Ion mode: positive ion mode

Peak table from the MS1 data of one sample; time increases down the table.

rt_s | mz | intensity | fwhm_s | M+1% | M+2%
943 | 102.130 | 2.3e1 | 3 | - | -
943 | 625.660 | 2.0e1 | 4 | - | -
943 | 102.094 | 1.9e1 | 4 | - | -
943 | 180.984 | 1.5e1 | 4 | - | -
943 | 124.971 | 9.1e0 | 4 | - | -
943 | 841.528 | 4.9e1 | 6 | - | -
943 | 582.605 | 4.3e1 | 8 | - | -
943 | 758.500 | 4.1e1 | 5 | - | -
943 | 623.640 | 3.3e1 | 6 | - | -
943 | 544.476 | 1.6e1 | 8 | - | -
943 | 109.022 | 1.0e1 | 13 | - | -
944 | 554.577 | 5.2e1 | 4 | - | -
944 | 622.627 | 4.8e1 | 13 | - | -
944 | 572.512 | 2.9e1 | 3 | - | -
944 | 165.991 | 2.7e1 | 7 | - | -
944 | 674.666 | 2.4e1 | 8 | - | -
944 | 528.539 | 2.0e1 | 6 | - | -
944 | 163.995 | 1.8e1 | 5 | - | -
944 | 287.907 | 1.7e1 | 4 | - | -
944 | 114.020 | 1.6e1 | 16 | - | -
944 | 536.519 | 5.6e1 | 5 | - | -
944 | 610.631 | 4.1e1 | 7 | - | -
944 | 786.522 | 1.8e1 | 5 | - | -
945 | 273.169 | 1.4e1 | 4 | - | -
945 | 300.896 | 2.4e1 | 6 | - | -
945 | 589.567 | 2.2e1 | 4 | - | -
945 | 642.599 | 2.1e1 | 4 | - | -
946 | 658.625 | 2.8e1 | 4 | - | -
946 | 185.999 | 1.4e1 | 5 | - | -
946 | 605.593 | 2.8e1 | 4 | - | -
946 | 674.656 | 2.3e1 | 3 | - | -
946 | 678.717 | 1.7e1 | 5 | - | -
946 | 356.191 | 1.2e1 | 3 | - | -
947 | 540.559 | 4.6e1 | 13 | - | -
947 | 551.548 | 2.8e1 | 7 | - | -
947 | 558.505 | 2.1e1 | 9 | - | -
947 | 928.221 | 1.6e1 | 3 | - | -
947 | 704.698 | 1.5e1 | 5 | - | -
947 | 571.583 | 1.1e1 | 3 | - | -
947 | 519.490 | 9.1e0 | 6 | - | -
947 | 545.501 | 8.1e0 | 5 | - | -
947 | 588.556 | 4.6e1 | 10 | - | -
947 | 510.503 | 4.1e1 | 7 | - | -
947 | 397.224 | 3.4e1 | 5 | - | -
947 | 715.209 | 3.0e1 | 6 | - | -
947 | 411.249 | 2.8e1 | 5 | - | -
947 | 484.490 | 2.4e1 | 13 | - | -
947 | 623.628 | 2.3e1 | 5 | - | -
947 | 656.629 | 1.9e1 | 4 | - | -
947 | 677.680 | 1.5e1 | 4 | - | -
948 | 576.557 | 5.5e1 | 25 | 53 | -
948 | 522.509 | 4.1e1 | 12 | - | -
948 | 630.595 | 3.6e1 | 5 | - | -
948 | 506.480 | 2.5e1 | 7 | - | -
948 | 589.543 | 2.1e1 | 6 | - | -
948 | 534.510 | 4.1e1 | 11 | - | -
948 | 644.599 | 3.7e1 | 5 | - | -
948 | 609.623 | 2.6e1 | 5 | - | -
948 | 549.523 | 2.1e1 | 7 | - | -
949 | 538.534 | 6.0e1 | 7 | - | -
949 | 606.595 | 5.7e1 | 9 | 48 | -
949 | 565.557 | 3.5e1 | 4 | - | -
949 | 605.582 | 2.8e1 | 7 | - | -
949 | 678.677 | 2.5e1 | 4 | - | -
949 | 354.929 | 1.0e1 | 4 | - | -
949 | 507.473 | 1.0e1 | 5 | - | -
949 | 465.407 | 9.3e0 | 5 | - | -
949 | 241.892 | 4.0e1 | 13 | - | -
949 | 619.606 | 3.1e1 | 4 | - | -
949 | 397.218 | 3.1e1 | 4 | - | -
949 | 183.977 | 2.3e1 | 4 | - | -
949 | 500.522 | 1.2e1 | 4 | - | -
949 | 730.743 | 8.7e0 | 3 | - | -
950 | 622.636 | 3.7e1 | 4 | - | -
950 | 591.571 | 3.2e1 | 9 | - | -
950 | 661.666 | 2.1e1 | 3 | - | -
950 | 102.132 | 2.0e1 | 5 | - | -
950 | 526.537 | 4.1e1 | 6 | - | -
950 | 520.491 | 3.2e1 | 14 | - | -
950 | 163.993 | 2.4e1 | 5 | - | -
950 | 589.562 | 2.3e1 | 6 | - | -
950 | 182.190 | 1.9e1 | 5 | - | -
950 | 110.523 | 1.8e1 | 18 | - | -
950 | 626.549 | 1.4e1 | 4 | - | -
951 | 624.638 | 4.1e1 | 4 | - | -
951 | 140.967 | 2.8e1 | 4 | - | -
951 | 384.354 | 2.3e1 | 10 | - | -
951 | 101.012 | 2.0e1 | 17 | - | -
951 | 670.641 | 1.9e1 | 3 | - | -
951 | 684.632 | 1.4e1 | 5 | - | -
951 | 109.526 | 1.3e1 | 15 | - | -
951 | 207.027 | 1.1e1 | 4 | - | -
951 | 524.513 | 4.9e1 | 6 | 49 | -
951 | 616.591 | 3.9e1 | 14 | - | -
951 | 602.571 | 3.8e1 | 4 | - | -
951 | 186.989 | 3.8e1 | 5 | - | -
951 | 635.633 | 2.8e1 | 15 | - | -
951 | 674.667 | 2.8e1 | 4 | - | -
951 | 115.968 | 2.3e1 | 4 | - | -
951 | 663.663 | 2.1e1 | 3 | - | -
951 | 556.576 | 2.1e1 | 4 | - | -
951 | 611.631 | 1.9e1 | 4 | - | -
951 | 645.604 | 1.8e1 | 3 | - | -
951 | 490.809 | 8.1e0 | 5 | - | -
952 | 582.603 | 5.2e1 | 12 | - | -
952 | 676.676 | 2.5e1 | 9 | - | -
952 | 532.494 | 2.1e1 | 6 | - | -
952 | 651.657 | 2.0e1 | 3 | - | -
952 | 700.714 | 1.2e1 | 4 | - | -
952 | 301.149 | 9.1e0 | 2 | - | -
952 | 146.986 | 4.5e1 | 24 | - | -
952 | 510.515 | 4.0e1 | 3 | - | -
952 | 496.493 | 3.5e1 | 4 | 42 | -
952 | 215.132 | 9.2e0 | 5 | - | -
953 | 646.627 | 5.1e1 | 8 | - | -
953 | 632.612 | 4.2e1 | 6 | - | -
953 | 551.541 | 3.3e1 | 11 | - | -
953 | 595.595 | 2.8e1 | 3 | - | -
953 | 482.467 | 2.7e1 | 7 | - | -
953 | 663.454 | 1.4e1 | 5 | - | -
953 | 671.634 | 1.2e1 | 2 | - | -
953 | 722.673 | 1.0e1 | 3 | - | -
953 | 608.616 | 5.9e1 | 6 | - | -
953 | 100.015 | 3.5e1 | 16 | - | -
953 | 560.524 | 3.0e1 | 6 | - | -
953 | 245.887 | 2.7e1 | 6 | - | -
953 | 716.200 | 2.0e1 | 6 | - | -
953 | 726.679 | 1.6e1 | 6 | - | -
953 | 763.436 | 1.2e1 | 3 | - | -
954 | 554.568 | 6.2e1 | 13 | - | -
954 | 636.643 | 4.6e1 | 18 | - | -
954 | 562.546 | 4.2e1 | 7 | - | -
954 | 574.543 | 3.9e1 | 8 | 47 | -
954 | 498.508 | 3.0e1 | 6 | - | -
954 | 652.685 | 2.9e1 | 6 | - | -
954 | 380.212 | 2.4e1 | 4 | - | -
954 | 537.518 | 2.3e1 | 4 | - | -
954 | 378.216 | 2.2e1 | 6 | - | -
954 | 509.501 | 1.3e1 | 4 | - | -
954 | 531.468 | 1.2e1 | 4 | - | -
954 | 149.033 | 1.1e1 | 5 | - | -
954 | 178.991 | 1.1e1 | 4 | - | -
955 | 568.583 | 5.6e1 | 14 | - | -
955 | 548.524 | 5.1e1 | 28 | - | -
955 | 596.612 | 4.5e1 | 7 | - | -
955 | 609.616 | 2.7e1 | 7 | - | -
955 | 102.129 | 2.5e1 | 8 | - | -
955 | 732.745 | 1.3e1 | 5 | - | -
955 | 114.018 | 1.2e1 | 13 | - | -
955 | 113.968 | 5.5e1 | 27 | - | -
955 | 536.528 | 5.3e1 | 25 | - | -
955 | 714.697 | 1.1e1 | 4 | - | -
956 | 620.606 | 5.1e1 | 7 | - | -
956 | 618.594 | 4.5e1 | 7 | - | -
956 | 607.599 | 3.1e1 | 5 | - | -
956 | 600.556 | 2.8e1 | 9 | - | -
956 | 105.959 | 1.7e1 | 11 | - | -
956 | 530.455 | 1.5e1 | 2 | - | -
956 | 567.570 | 3.8e1 | 8 | - | -
956 | 601.542 | 1.8e1 | 8 | - | -
956 | 516.456 | 1.2e1 | 5 | - | -
957 | 538.542 | 5.9e1 | 6 | - | -
957 | 602.573 | 4.4e1 | 11 | - | -
957 | 629.607 | 1.8e1 | 4 | - | -
957 | 481.451 | 1.5e1 | 4 | - | -
957 | 223.993 | 6.0e1 | 10 | - | -
957 | 524.523 | 5.3e1 | 6 | - | -
957 | 141.000 | 4.1e1 | 10 | - | -
957 | 494.476 | 3.0e1 | 4 | - | -
957 | 674.653 | 2.9e1 | 10 | - | -
958 | 608.624 | 4.8e1 | 11 | - | -
958 | 648.644 | 4.3e1 | 17 | - | -
958 | 614.562 | 4.2e1 | 6 | - | -
958 | 616.583 | 4.2e1 | 3 | - | -
958 | 548.516 | 3.5e1 | 3 | 52 | -
958 | 688.683 | 2.7e1 | 3 | - | -
958 | 533.502 | 1.4e1 | 6 | - | -
958 | 728.700 | 1.3e1 | 4 | - | -
958 | 550.532 | 5.4e1 | 8 | - | -
958 | 591.566 | 2.6e1 | 7 | - | -
958 | 684.655 | 1.8e1 | 15 | - | -
958 | 499.509 | 1.6e1 | 4 | - | -
958 | 224.993 | 1.5e1 | 5 | - | -
959 | 671.631 | 9.1e0 | 3 | - | -
959 | 620.620 | 5.7e1 | 5 | - | -
959 | 540.559 | 4.6e1 | 14 | - | -
959 | 666.694 | 2.0e1 | 5 | - | -
959 | 101.512 | 1.8e1 | 4 | - | -
959 | 136.024 | 1.6e1 | 13 | - | -
959 | 384.352 | 1.3e1 | 4 | - | -
960 | 594.607 | 5.5e1 | 8 | - | -
960 | 672.647 | 2.3e1 | 4 | - | -
960 | 563.534 | 2.1e1 | 3 | - | -
960 | 692.701 | 1.9e1 | 5 | - | -
960 | 534.507 | 4.4e1 | 5 | - | -
960 | 520.499 | 2.8e1 | 6 | - | -
961 | 634.634 | 4.8e1 | 17 | - | -
961 | 241.891 | 4.3e1 | 5 | - | -
961 | 510.500 | 3.7e1 | 9 | - | -
961 | 662.669 | 3.2e1 | 9 | 48 | -
961 | 603.573 | 2.3e1 | 3 | - | -
961 | 541.539 | 2.1e1 | 3 | - | -
961 | 137.971 | 1.2e1 | 4 | - | -
961 | 663.455 | 1.1e1 | 4 | - | -
961 | 604.583 | 5.6e1 | 19 | - | -
961 | 522.509 | 3.5e1 | 8 | - | -
961 | 644.619 | 3.5e1 | 16 | - | -
961 | 525.526 | 3.2e1 | 5 | - | -
961 | 702.696 | 2.4e1 | 7 | - | -
961 | 514.549 | 2.1e1 | 4 | - | -
961 | 640.580 | 1.8e1 | 5 | - | -
961 | 651.664 | 1.6e1 | 4 | - | -
961 | 159.978 | 1.3e1 | 6 | - | -
961 | 285.905 | 9.1e0 | 4 | - | -
962 | 548.526 | 4.1e1 | 4 | - | -
962 | 660.650 | 3.7e1 | 22 | - | -
962 | 498.505 | 2.5e1 | 4 | - | -
962 | 535.516 | 1.5e1 | 6 | - | -
962 | 596.619 | 3.5e1 | 4 | - | -
962 | 560.527 | 3.3e1 | 7 | - | -
962 | 186.986 | 2.9e1 | 11 | - | -
962 | 182.195 | 2.8e1 | 19 | - | -
962 | 666.684 | 2.6e1 | 4 | - | -
963 | 605.592 | 3.6e1 | 7 | - | -
963 | 312.319 | 2.6e1 | 4 | - | -
963 | 677.684 | 1.8e1 | 6 | - | -
964 | 243.887 | 3.9e1 | 5 | - | -
964 | 520.492 | 2.9e1 | 8 | - | -
964 | 577.552 | 2.4e1 | 8 | - | -
964 | 102.130 | 2.3e1 | 3 | - | -
964 | 928.250 | 1.4e1 | 4 | - | -
964 | 643.589 | 1.2e1 | 4 | - | -
964 | 582.593 | 5.4e1 | 3 | - | -
964 | 538.540 | 5.4e1 | 4 | 40 | -
964 | 638.666 | 3.1e1 | 3 | - | -
964 | 532.498 | 2.3e1 | 9 | - | -
964 | 284.920 | 2.1e1 | 4 | - | -
964 | 714.682 | 1.7e1 | 5 | - | -
965 | 536.520 | 4.8e1 | 3 | - | -
965 | 581.597 | 3.3e1 | 12 | - | -
965 | 614.559 | 2.4e1 | 5 | - | -
965 | 115.968 | 1.4e1 | 5 | - | -
965 | 553.553 | 3.1e1 | 11 | - | -
965 | 593.595 | 3.1e1 | 6 | - | -
965 | 102.092 | 1.5e1 | 5 | - | -
965 | 105.963 | 1.3e1 | 5 | - | -
966 | 562.546 | 5.0e1 | 6 | - | -
966 | 616.592 | 3.8e1 | 7 | - | -
966 | 591.576 | 2.6e1 | 6 | - | -
966 | 482.463 | 2.1e1 | 4 | - | -
966 | 636.639 | 3.8e1 | 4 | - | -
966 | 512.519 | 3.3e1 | 5 | - | -
966 | 630.610 | 3.3e1 | 4 | - | -
966 | 660.650 | 3.2e1 | 6 | - | -
966 | 572.528 | 2.6e1 | 8 | - | -
966 | 163.998 | 2.3e1 | 3 | - | -
966 | 339.352 | 1.8e1 | 6 | - | -
966 | 698.666 | 1.5e1 | 5 | - | -
966 | 384.351 | 1.4e1 | 5 | - | -
966 | 355.285 | 1.3e1 | 7 | - | -
967 | 608.613 | 5.5e1 | 9 | - | -
967 | 618.609 | 4.8e1 | 9 | - | -
967 | 548.519 | 3.9e1 | 3 | - | -
967 | 103.963 | 2.8e1 | 5 | - | -
967 | 638.643 | 2.8e1 | 4 | - | -
967 | 663.670 | 1.9e1 | 4 | - | -
967 | 533.494 | 1.5e1 | 4 | - | -
967 | 170.992 | 1.1e1 | 7 | - | -
967 | 725.669 | 8.1e0 | 5 | - | -
967 | 622.627 | 5.2e1 | 17 | - | -
967 | 584.607 | 2.8e1 | 3 | - | -
968 | 524.518 | 4.4e1 | 9 | - | -
968 | 607.605 | 3.2e1 | 5 | - | -
968 | 637.648 | 3.0e1 | 8 | - | -
968 | 601.557 | 2.0e1 | 4 | - | -
968 | 506.490 | 2.0e1 | 4 | - | -
968 | 549.531 | 1.8e1 | 11 | - | -
968 | 482.853 | 8.1e0 | 5 | - | -
968 | 560.521 | 3.0e1 | 6 | - | -
968 | 339.362 | 1.9e1 | 4 | - | -
968 | 170.102 | 1.5e1 | 4 | - | -
968 | 518.489 | 1.4e1 | 6 | - | -
968 | 927.243 | 1.2e1 | 6 | - | -
968 | 492.460 | 1.2e1 | 5 | - | -
969 | 102.132 | 3.6e1 | 16 | - | -
969 | 241.892 | 3.4e1 | 3 | - | -
969 | 453.795 | 2.7e1 | 4 | - | -
969 | 556.589 | 2.6e1 | 5 | - | -
969 | 284.918 | 1.7e1 | 5 | - | -
969 | 115.973 | 1.0e1 | 15 | - | -
969 | 582.605 | 4.8e1 | 5 | - | -
969 | 646.637 | 4.3e1 | 10 | 66 | -
969 | 610.626 | 4.3e1 | 6 | - | -
969 | 541.574 | 2.2e1 | 4 | - | -
969 | 685.669 | 1.7e1 | 6 | - | -
969 | 597.614 | 1.7e1 | 3 | - | -
969 | 718.741 | 1.7e1 | 4 | - | -
969 | 689.676 | 1.4e1 | 10 | - | -
970 | 577.561 | 3.9e1 | 5 | - | -
970 | 579.581 | 3.2e1 | 6 | - | -
970 | 546.501 | 2.7e1 | 11 | - | -
970 | 583.601 | 2.3e1 | 4 | - | -
970 | 619.449 | 1.5e1 | 4 | - | -
970 | 521.498 | 1.3e1 | 5 | - | -
970 | 536.516 | 4.4e1 | 10 | - | -
970 | 602.564 | 3.7e1 | 4 | - | -
970 | 140.998 | 3.4e1 | 4 | - | -
970 | 674.654 | 2.7e1 | 4 | - | -
970 | 319.308 | 2.1e1 | 4 | - | -
970 | 541.561 | 1.8e1 | 8 | - | -
970 | 686.664 | 1.7e1 | 5 | - | -
971 | 568.588 | 5.5e1 | 8 | - | -
971 | 634.628 | 4.7e1 | 5 | 57 | -
971 | 650.665 | 4.4e1 | 9 | - | -
971 | 636.639 | 4.3e1 | 7 | - | -
971 | 638.653 | 2.8e1 | 4 | - | -
971 | 310.324 | 2.7e1 | 3 | - | -
971 | 649.643 | 2.3e1 | 5 | - | -
971 | 284.923 | 2.1e1 | 5 | - | -
971 | 698.654 | 1.8e1 | 3 | - | -
971 | 513.526 | 1.6e1 | 5 | - | -
971 | 487.367 | 1.6e1 | 6 | - | -
971 | 470.499 | 1.3e1 | 4 | - | -
971 | 171.151 | 1.1e1 | 6 | - | -
971 | 101.509 | 1.0e1 | 6 | - | -
971 | 496.491 | 2.6e1 | 8 | - | -
971 | 704.704 | 2.4e1 | 3 | - | -
972 | 646.620 | 3.4e1 | 8 | - | -
972 | 619.609 | 2.4e1 | 9 | - | -
972 | 617.583 | 2.2e1 | 6 | - | -
972 | 527.539 | 1.8e1 | 4 | - | -
972 | 595.609 | 3.8e1 | 5 | - | -
972 | 624.650 | 3.6e1 | 8 | - | -
972 | 551.545 | 3.3e1 | 10 | - | -
972 | 623.638 | 2.2e1 | 12 | - | -
972 | 145.963 | 2.2e1 | 3 | - | -
972 | 482.469 | 2.1e1 | 3 | - | -
972 | 339.353 | 1.8e1 | 5 | - | -
972 | 509.492 | 1.7e1 | 4 | - | -
972 | 629.603 | 1.7e1 | 4 | - | -
972 | 706.752 | 1.4e1 | 4 | - | -
973 | 146.985 | 5.7e1 | 26 | - | -
973 | 664.677 | 3.3e1 | 6 | - | -
973 | 494.471 | 2.6e1 | 6 | - | -
973 | 598.610 | 2.2e1 | 7 | - | -
973 | 537.534 | 1.9e1 | 4 | - | -
973 | 136.028 | 1.4e1 | 4 | - | -
973 | 110.523 | 1.3e1 | 4 | - | -
973 | 656.605 | 2.8e1 | 6 | - | -
973 | 553.563 | 2.7e1 | 7 | - | -
973 | 453.789 | 2.7e1 | 5 | - | -
973 | 570.603 | 2.3e1 | 5 | - | -
973 | 492.823 | 1.0e1 | 7 | - | -
974 | 540.552 | 4.1e1 | 4 | - | -
974 | 596.608 | 3.7e1 | 9 | - | -
974 | 678.696 | 2.7e1 | 5 | - | -
974 | 563.548 | 2.6e1 | 4 | - | -
974 | 600.550 | 2.4e1 | 9 | - | -
974 | 569.591 | 2.3e1 | 2 | - | -
974 | 661.658 | 1.7e1 | 5 | - | -
974 | 637.669 | 1.7e1 | 5 | - | -
974 | 124.091 | 9.1e0 | 7 | - | -
974 | 594.598 | 5.8e1 | 11 | - | -
974 | 554.566 | 5.2e1 | 5 | - | -
974 | 632.615 | 4.9e1 | 24 | 40 | -
974 | 560.523 | 2.7e1 | 3 | - | -
974 | 506.469 | 2.1e1 | 4 | - | -
974 | 586.550 | 2.0e1 | 4 | - | -
974 | 684.639 | 1.9e1 | 4 | - | -
974 | 137.971 | 1.2e1 | 5 | - | -
975 | 508.501 | 2.0e1 | 4 | - | -
975 | 140.963 | 1.7e1 | 3 | - | -
975 | 310.318 | 1.5e1 | 8 | - | -
975 | 618.598 | 5.2e1 | 29 | - | -
975 | 606.591 | 5.1e1 | 4 | - | -
975 | 593.588 | 3.7e1 | 8 | - | -
975 | 574.536 | 3.4e1 | 12 | - | -
975 | 616.569 | 3.3e1 | 4 | - | -
975 | 619.590 | 2.5e1 | 7 | - | -
975 | 535.493 | 1.5e1 | 4 | - | -
975 | 284.298 | 1.0e1 | 3 | - | -
976 | 706.710 | 1.2e1 | 8 | - | -
976 | 550.534 | 5.3e1 | 16 | 50 | -
976 | 608.620 | 5.0e1 | 15 | - | -
976 | 674.656 | 3.6e1 | 7 | - | -
976 | 677.677 | 1.8e1 | 3 | - | -
976 | 112.523 | 1.7e1 | 7 | - | -
977 | 604.587 | 5.7e1 | 5 | - | -
977 | 562.540 | 4.7e1 | 5 | - | -
977 | 582.607 | 4.3e1 | 4 | - | -
977 | 648.646 | 3.8e1 | 28 | - | -
977 | 223.998 | 3.6e1 | 7 | - | -
977 | 526.540 | 3.4e1 | 7 | - | -
977 | 591.577 | 3.0e1 | 5 | - | -
977 | 676.685 | 2.4e1 | 5 | - | -
977 | 494.819 | 2.4e1 | 6 | - | -
977 | 163.996 | 1.9e1 | 7 | - | -
977 | 113.018 | 1.8e1 | 4 | - | -
977 | 568.579 | 4.8e1 | 3 | - | -
977 | 536.525 | 3.6e1 | 9 | - | -
